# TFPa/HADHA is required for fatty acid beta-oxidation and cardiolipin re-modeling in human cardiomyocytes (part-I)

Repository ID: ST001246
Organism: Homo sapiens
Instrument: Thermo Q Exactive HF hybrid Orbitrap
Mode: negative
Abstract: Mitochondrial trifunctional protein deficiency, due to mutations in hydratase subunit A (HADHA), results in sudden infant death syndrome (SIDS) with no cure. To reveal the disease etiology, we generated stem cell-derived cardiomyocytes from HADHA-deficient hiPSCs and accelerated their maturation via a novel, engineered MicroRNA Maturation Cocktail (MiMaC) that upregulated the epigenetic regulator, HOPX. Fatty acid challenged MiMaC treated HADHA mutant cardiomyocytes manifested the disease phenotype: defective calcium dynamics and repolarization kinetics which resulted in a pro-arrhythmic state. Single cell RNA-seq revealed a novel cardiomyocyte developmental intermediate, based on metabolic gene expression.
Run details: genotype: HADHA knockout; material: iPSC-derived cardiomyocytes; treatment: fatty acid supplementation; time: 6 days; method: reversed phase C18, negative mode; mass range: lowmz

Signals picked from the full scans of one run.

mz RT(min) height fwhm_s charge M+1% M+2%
134.8640 0.02 7.5e5 3 - - -
123.9009 0.04 9.2e5 4 - - -
187.8602 0.04 4.7e5 3 - - -
164.8353 0.04 3.6e5 3 - - -
125.8991 0.04 3.4e5 4 - - -
212.8341 0.04 1.3e5 2 - - -
189.8574 0.05 3.1e5 3 - - -
230.9800 0.05 1.5e5 11 - - -
257.8193 0.06 3.7e5 8 - - -
197.8073 0.06 1.8e5 9 - - -
492.1094 0.06 1.3e5 6 - - -
231.9784 0.06 1.2e5 9 - - -
255.8222 0.07 3.3e5 9 - - -
195.8103 0.07 1.5e5 8 - - -
177.8440 0.07 1.5e5 8 - - -
494.1065 0.07 1.2e5 7 - - -
158.8700 0.08 1.5e5 5 - - -
100.9324 0.08 6.1e5 2 - - -
136.8906 0.08 4.5e5 7 - - -
194.9054 0.08 2.0e5 9 - - -
153.8675 0.08 1.8e5 7 - - -
159.9383 0.08 1.6e5 5 - - -
216.8532 0.08 1.3e5 4 - - -
201.9057 0.08 1.3e5 7 - - -
135.8937 0.09 1.9e5 6 - - -
118.9230 0.10 4.6e5 6 - - -
115.9195 0.10 4.2e5 7 - - -
117.9275 0.10 3.9e5 7 - - -
144.9224 0.10 1.9e5 5 - - -
171.9097 0.10 1.8e5 9 - - -
140.9999 0.11 3.9e5 4 - - -
114.9330 0.11 1.9e5 8 - - -
179.8409 0.11 1.2e5 7 - - -
135.9013 0.11 2.1e5 7 - - -
259.8161 0.11 1.3e5 7 - - -
144.9148 0.13 2.3e5 9 - - -
212.0494 0.26 1.4e5 7 - - -
127.0001 0.27 6.6e5 10 - - -
127.0001 0.30 6.6e5 2 - - -
246.9812 0.30 1.4e5 12 - - -
141.0000 0.31 4.5e5 10 - - -
212.0556 0.31 2.0e5 5 - - -
127.0001 0.32 6.9e5 2 - - -
269.0303 0.35 3.2e5 2 - - -
179.8397 0.37 9.3e5 2 - - -
187.8602 0.37 9.1e5 2 - - -
161.8414 0.37 8.3e5 1 - - -
154.8679 0.37 7.3e5 2 - - -
255.8222 0.37 6.7e5 2 - - -
158.8458 0.37 6.5e5 2 - - -
257.8192 0.37 6.4e5 2 - - -
121.9429 0.37 6.2e5 2 - - -
171.9461 0.37 5.1e5 2 - - -
137.8907 0.37 4.4e5 3 - - -
369.2410 0.37 4.0e5 2 - - -
220.9707 0.37 3.8e5 1 - - -
216.1236 0.37 3.5e5 1 - - -
394.2631 0.37 3.5e5 1 - - -
156.8649 0.37 3.3e5 2 - - -
259.1121 0.37 2.9e5 2 - - -
214.1080 0.37 2.8e5 2 - - -
239.0592 0.37 1.9e5 2 - - -
133.0131 0.37 1.6e5 2 - - -
203.0919 0.37 1.5e5 2 - - -
132.0192 0.37 5.5e5 17 - - -
212.0206 0.37 5.3e5 5 - - -
132.8991 0.37 5.2e5 3 - - -
189.8571 0.37 4.6e5 1 - - -
125.8719 0.37 2.5e5 2 - - -
115.0024 0.37 2.0e5 2 - - -
365.1177 0.38 9.6e5 2 - - -
289.1016 0.38 9.1e5 2 - - -
110.9745 0.38 6.6e5 2 - - -
230.9966 0.38 6.1e5 2 - - -
172.9905 0.38 5.6e5 2 - - -
145.0859 0.38 5.4e5 2 - - -
143.0705 0.38 3.0e5 3 - - -
390.1595 0.38 2.8e5 2 - - -
177.8440 0.38 2.3e5 3 - - -
115.0389 0.38 2.2e5 3 - - -
185.0813 0.38 1.9e5 2 - - -
155.0704 0.38 1.7e5 2 - - -
211.0973 0.38 1.7e5 4 - - -
115.0752 0.38 1.6e5 3 - - -
129.0181 0.38 1.3e5 3 - - -
297.0798 0.39 8.4e5 2 - - -
543.1659 0.39 6.8e5 2 - - -
377.0857 0.39 6.6e5 2 - - -
277.9080 0.39 5.8e5 2 - - -
157.0860 0.39 5.7e5 4 - - -
392.2114 0.39 5.4e5 2 - - -
276.0773 0.39 5.4e5 2 - - -
433.0169 0.39 5.2e5 2 - - -
374.2005 0.39 3.2e5 2 - - -
159.1017 0.39 3.0e5 3 - - -
139.0056 0.39 2.8e5 3 - - -
129.0546 0.39 2.7e5 3 - - -
492.1092 0.39 2.4e5 1 - - -
494.1060 0.39 2.3e5 1 - - -
165.0184 0.39 2.2e5 3 - - -
226.1444 0.39 2.2e5 2 - - -
213.9634 0.39 1.9e5 2 - - -
115.0290 0.39 1.7e5 2 - - -
431.1925 0.39 1.4e5 2 - - -
505.2482 0.39 8.5e5 2 - - -
265.1480 0.39 7.5e5 2 - - -
341.1792 0.39 1.8e5 2 - - -
115.0196 0.39 1.7e5 2 - - -
172.0970 0.39 1.6e5 2 - - -
118.0399 0.40 7.6e5 8 - - -
106.0398 0.40 7.1e5 7 - - -
321.2104 0.40 6.9e5 2 - - -
205.0519 0.40 6.1e5 3 - - -
427.1264 0.40 5.4e5 1 - - -
217.0479 0.40 5.3e5 2 - - -
160.9346 0.40 4.7e5 2 - - -
431.1116 0.40 4.5e5 2 - - -
227.2014 0.40 3.8e5 2 - - -
142.0400 0.40 3.7e5 2 - - -
111.0187 0.40 3.0e5 2 - - -
340.0803 0.40 2.5e5 2 - - -
157.0358 0.40 2.2e5 1 - - -
125.0232 0.40 1.7e5 2 - - -
219.0450 0.40 1.6e5 2 - - -
242.0792 0.40 1.5e5 2 - - -
296.1351 0.41 9.4e5 3 - - -
519.3168 0.41 8.2e5 1 - - -
150.0548 0.41 7.2e5 1 - - -
173.0811 0.41 6.5e5 3 - - -
131.0337 0.41 6.5e5 2 - - -
149.0445 0.41 4.2e5 2 - - -
171.0663 0.41 2.2e5 5 - - -
214.1444 0.41 2.2e5 3 - - -
230.0465 0.42 7.9e5 2 - - -
358.1514 0.42 6.3e5 2 - - -
234.9755 0.42 5.8e5 2 - - -
156.0268 0.42 5.1e5 2 - - -
463.3281 0.42 3.9e5 1 - - -
283.1641 0.42 3.5e5 2 - - -
248.0790 0.42 2.7e5 3 - - -
228.1602 0.42 2.4e5 4 - - -
228.1238 0.42 2.2e5 3 - - -
211.0820 0.42 1.9e5 3 - - -
306.9815 0.42 8.0e5 3 - - -
165.0773 0.42 7.2e5 2 - - -
388.9847 0.42 7.2e5 2 - - -
485.0036 0.42 6.3e5 3 - - -
200.0534 0.42 5.6e5 2 - - -
470.9879 0.42 5.2e5 2 - - -
158.9381 0.42 4.5e5 3 - - -
138.0549 0.42 3.9e5 3 - - -
374.9691 0.42 2.8e5 2 - - -
262.9762 0.42 2.5e5 4 - - -
456.9716 0.42 2.2e5 1 - - -
122.0600 0.42 2.1e5 2 - - -
238.9938 0.43 9.0e5 3 - - -
345.0154 0.43 3.0e5 2 - - -
331.0000 0.43 2.5e5 2 - - -
418.9741 0.43 2.1e5 2 - - -
130.9430 0.44 7.0e5 3 - - -
134.0460 0.44 4.7e5 3 - - -
181.0086 0.44 4.0e5 2 - - -
213.0488 0.44 3.9e5 4 - - -
263.0126 0.44 3.4e5 2 - - -
224.9781 0.44 2.0e5 2 - - -
258.0803 0.44 1.8e5 3 - - -
151.0588 0.44 1.8e5 3 - - -
339.2290 0.44 1.7e5 2 - - -
356.1037 0.44 1.6e5 2 - - -
259.0975 0.44 6.1e5 4 - - -
198.1129 0.44 4.6e5 3 - - -
115.9195 0.44 4.5e5 3 - - -
101.9325 0.44 3.6e5 2 - - -
255.0097 0.44 3.2e5 2 - - -
460.2489 0.44 3.1e5 2 - - -
365.1393 0.44 2.8e5 4 - - -
200.1286 0.44 2.4e5 5 - - -
170.1177 0.44 2.2e5 2 - - -
146.0237 0.44 2.2e5 4 - - -
129.0044 0.44 2.0e5 3 - - -
173.0711 0.44 2.0e5 1 - - -
248.9967 0.44 1.8e5 2 - - -
319.1332 0.44 1.7e5 3 - - -
147.0442 0.44 1.2e5 2 - - -
174.0552 0.45 7.3e5 3 - - -
233.0024 0.45 4.2e5 3 - - -
123.0439 0.45 3.9e5 3 - - -
116.9333 0.45 3.7e5 4 - - -
232.0589 0.45 3.5e5 3 - - -
159.0554 0.45 3.5e5 4 - - -
172.0395 0.45 1.9e5 2 - - -
243.1792 0.45 1.4e5 2 - - -
221.1180 0.45 1.4e5 2 - - -
119.0239 0.46 3.3e5 14 - - -
151.0390 0.46 2.2e5 4 - - -
133.0509 0.46 1.5e5 3 - - -
289.0871 0.46 1.5e5 2 - - -
110.0348 0.46 1.5e5 5 - - -
168.1037 0.46 1.4e5 3 - - -
123.0188 0.46 1.3e5 10 - - -
153.0547 0.46 1.2e5 2 - - -
240.9935 0.46 1.2e5 2 - - -
163.0326 0.47 8.4e5 3 - - -
164.0456 0.47 5.7e5 9 - - -
214.0797 0.47 5.0e5 41 - - -
131.0603 0.47 4.2e5 2 - - -
144.0444 0.47 3.6e5 2 - - -
135.0441 0.47 2.3e5 3 - - -
201.1239 0.47 1.7e5 2 - - -
250.9892 0.47 1.3e5 2 - - -
199.1335 0.47 1.2e5 3 - - -
376.2165 0.47 7.1e5 2 - - -
212.1288 0.47 7.1e5 6 - - -
120.0555 0.47 4.9e5 15 - - -
232.9752 0.47 3.9e5 7 - - -
390.2499 0.47 3.9e5 4 - - -
335.1288 0.47 3.4e5 3 - - -
374.2550 0.47 3.4e5 2 - - -
378.2760 0.47 1.7e5 5 - - -
136.0505 0.47 1.4e5 9 - - -
372.2393 0.48 7.9e5 2 - - -
138.0185 0.48 6.6e5 2 - - -
388.2340 0.48 5.7e5 2 - - -
129.9746 0.48 2.7e5 4 - - -
402.2497 0.48 2.4e5 5 - - -
116.9272 0.49 4.2e5 2 - - -
166.9776 0.49 2.7e5 1 - - -
254.9117 0.49 1.4e5 1 - - -
181.9732 0.49 1.4e5 2 - - -
169.0861 0.49 1.3e5 3 - - -
208.3527 0.49 1.2e5 4 - - -
199.0761 0.50 2.8e5 2 - - -
236.0781 0.50 1.8e5 3 - - -
212.0934 0.50 1.7e5 10 - - -
131.0352 0.50 1.5e5 7 - - -
378.2052 0.50 1.5e5 3 - - -
150.0009 0.50 4.6e5 2 - - -
194.9054 0.50 1.6e5 4 - - -
417.1558 0.50 1.5e5 2 - - -
316.9843 0.50 1.3e5 4 - - -
250.0478 0.51 3.1e5 2 - - -
195.1385 0.51 2.1e5 2 - - -
152.0343 0.51 2.0e5 2 - - -
420.2354 0.51 1.4e5 2 - - -
215.0324 0.51 1.4e5 5 - - -
143.1067 0.52 4.2e5 2 - - -
160.9345 0.52 2.0e5 5 - - -
405.2251 0.52 1.7e5 4 - - -
368.2449 0.53 1.9e5 3 - - -
212.0839 0.54 8.5e5 31 - - -
212.0165 0.54 7.0e5 8 - - -
212.0557 0.54 1.7e5 9 - - -
266.9888 0.54 1.6e5 2 - - -
402.2613 0.54 4.7e5 2 - - -
365.1185 0.54 2.6e5 2 - - -
255.1535 0.54 2.5e5 2 - - -
143.9904 0.54 2.5e5 8 - - -
375.2411 0.54 2.4e5 2 - - -
185.1111 0.55 4.3e5 2 - - -
241.1806 0.55 2.1e5 3 - - -
366.2419 0.55 1.2e5 4 - - -
322.2023 0.56 5.7e5 2 1 20 -
385.1982 0.56 2.1e5 2 - - -
358.1791 0.56 1.9e5 2 - - -
390.2865 0.56 1.8e5 4 - - -
372.2757 0.56 8.9e5 7 - - -
106.0398 0.56 5.7e5 8 - - -
312.2545 0.56 1.5e5 2 - - -
374.2551 0.57 3.6e5 3 - - -
391.2452 0.57 3.5e5 4 1 26 -
348.2312 0.57 2.9e5 4 - - -
364.2264 0.58 5.4e5 4 1 18 29
381.2281 0.58 2.7e5 3 1 22 -
116.9713 0.58 2.3e5 7 - - -
356.2445 0.59 6.9e5 4 1 18 -
273.0923 0.59 5.3e5 3 1 19 -
346.2155 0.59 5.0e5 3 - - -
373.2339 0.59 3.3e5 3 - - -
119.9458 0.59 2.8e5 5 - - -
310.2389 0.59 2.3e5 5 - - -
348.2126 0.59 1.5e5 3 - - -
394.2634 0.59 1.3e5 5 - - -
143.9146 0.59 5.0e5 4 - - -
380.2210 0.59 3.3e5 2 - - -
362.2107 0.59 2.7e5 4 - - -
407.2403 0.59 2.3e5 2 - - -
389.2297 0.59 1.3e5 4 - - -
239.0593 0.60 4.2e5 3 - - -
404.2656 0.60 3.6e5 4 - - -
267.1966 0.60 2.5e5 2 - - -
173.1036 0.60 1.4e5 11 - - -
223.0279 0.60 1.3e5 2 - - -
212.0651 0.61 7.7e5 39 - - -
534.2278 0.61 7.1e5 5 - - -
141.0000 0.61 4.9e5 13 - - -
117.9275 0.61 3.5e5 9 - - -
371.2635 0.61 3.1e5 4 - - -
269.2486 0.61 1.3e5 12 - - -
459.2613 0.62 5.0e5 3 - - -
202.9868 0.62 3.9e5 52 - - -
372.2391 0.62 3.7e5 4 - - -
788.4766 0.62 3.7e5 3 - - -
114.9329 0.62 2.1e5 5 - - -
493.1831 0.62 2.0e5 4 - - -
236.9712 0.62 1.6e5 19 - - -
181.0086 0.62 1.6e5 3 - - -
102.5572 0.62 1.2e5 3 - - -
212.1307 0.62 7.3e5 7 1 10 -
105.0624 0.62 5.1e5 3 - - -
108.8194 0.62 1.4e5 2 - - -
108.5687 0.63 5.6e5 2 - - -
358.2129 0.63 4.0e5 3 - - -
289.1790 0.63 4.0e5 3 - - -
144.0556 0.63 3.7e5 45 - - -
108.8172 0.63 3.0e5 2 - - -
102.5552 0.63 2.7e5 3 - - -
105.0646 0.63 2.2e5 2 - - -
492.1811 0.64 5.4e5 4 - - -
535.2306 0.64 3.2e5 5 - - -
234.9755 0.64 3.2e5 106 - - -
159.9746 0.64 2.1e5 21 - - -
293.1762 0.64 2.0e5 3 - - -
218.0060 0.64 1.2e5 15 - - -
171.1382 0.65 9.3e5 2 - - -
246.9811 0.65 2.0e5 9 - - -
365.1183 0.66 1.7e5 3 - - -
212.0550 0.66 1.6e5 4 - - -
324.2180 0.66 1.3e5 11 - - -
368.2446 0.67 2.3e5 5 - - -
211.1336 0.67 1.6e5 2 - - -
619.2897 0.68 3.1e5 1 - - -
393.1720 0.68 2.3e5 3 - - -
341.2443 0.68 1.6e5 4 - - -
388.2595 0.68 1.6e5 1 - - -
686.4218 0.68 1.3e5 4 - - -
146.9649 0.68 8.8e5 4 - - -
134.8935 0.68 5.2e5 8 - - -
293.2123 0.68 4.8e5 2 - - -
136.8906 0.68 2.4e5 4 - - -
448.2826 0.68 1.9e5 4 - - -
396.1457 0.68 1.7e5 2 - - -
369.1271 0.68 1.7e5 2 - - -
160.8411 0.68 1.3e5 3 - - -
496.3282 0.69 4.1e5 2 - - -
428.3017 0.69 3.7e5 2 - - -
116.0242 0.69 2.7e5 95 - - -
251.0682 0.69 1.6e5 2 - - -
212.0174 0.70 6.9e5 2 1 10 -
143.9145 0.70 6.6e5 4 - - -
141.0000 0.70 4.2e5 5 - - -
350.2468 0.71 8.0e5 3 1 21 -
458.3125 0.71 5.5e5 2 1 34 -
360.2757 0.71 4.9e5 4 1 27 -
397.2343 0.71 3.4e5 3 1 21 -
400.2088 0.71 2.7e5 3 - - -
383.2190 0.71 2.4e5 3 - - -
373.1898 0.71 1.7e5 3 - - -
366.2417 0.71 4.6e5 3 - - -
377.2211 0.71 2.9e5 2 - - -
393.2608 0.71 2.8e5 2 - - -
404.2402 0.71 2.8e5 3 - - -
401.2659 0.71 2.0e5 2 - - -
376.2703 0.71 1.9e5 2 - - -
314.2704 0.71 1.8e5 3 - - -
285.1642 0.72 9.5e5 2 - - -
197.0966 0.72 8.0e5 1 - - -
212.0590 0.72 3.7e5 66 - - -
308.2233 0.72 3.5e5 3 1 20 -
170.1178 0.72 3.0e5 2 - - -
212.0932 0.72 2.2e5 10 - - -
330.2651 0.72 2.0e5 2 - - -
404.2653 0.72 1.4e5 2 - - -
185.1540 0.73 8.9e5 2 - - -
358.2600 0.73 8.9e5 2 1 20 -
251.2016 0.73 7.0e5 2 - - -
106.0398 0.73 6.2e5 7 - - -
292.2283 0.73 6.2e5 1 - - -
388.2707 0.73 6.0e5 3 1 21 -
352.2496 0.73 5.7e5 1 - - -
453.2357 0.73 5.4e5 1 - - -
348.2310 0.73 5.2e5 2 - - -
346.2154 0.73 4.0e5 2 - - -
312.2543 0.73 4.0e5 1 - - -
225.1492 0.73 3.5e5 2 - - -
330.2206 0.73 3.1e5 2 - - -
364.2262 0.73 2.6e5 1 - - -
277.2174 0.73 2.3e5 1 - - -
310.2388 0.73 2.0e5 2 - - -
249.1858 0.73 1.6e5 2 - - -
326.2337 0.73 1.3e5 4 - - -
297.2434 0.74 9.5e5 2 1 25 -
223.1701 0.74 3.7e5 2 - - -
399.2501 0.74 2.7e5 2 - - -
450.2996 0.74 1.7e5 1 - - -
369.2411 0.74 1.4e5 3 - - -
116.9332 0.74 1.3e5 4 - - -
100.9324 0.74 8.8e5 4 - - -
139.0389 0.74 3.7e5 3 - - -
378.2759 0.74 1.6e5 3 - - -
160.8410 0.76 1.5e5 8 - - -
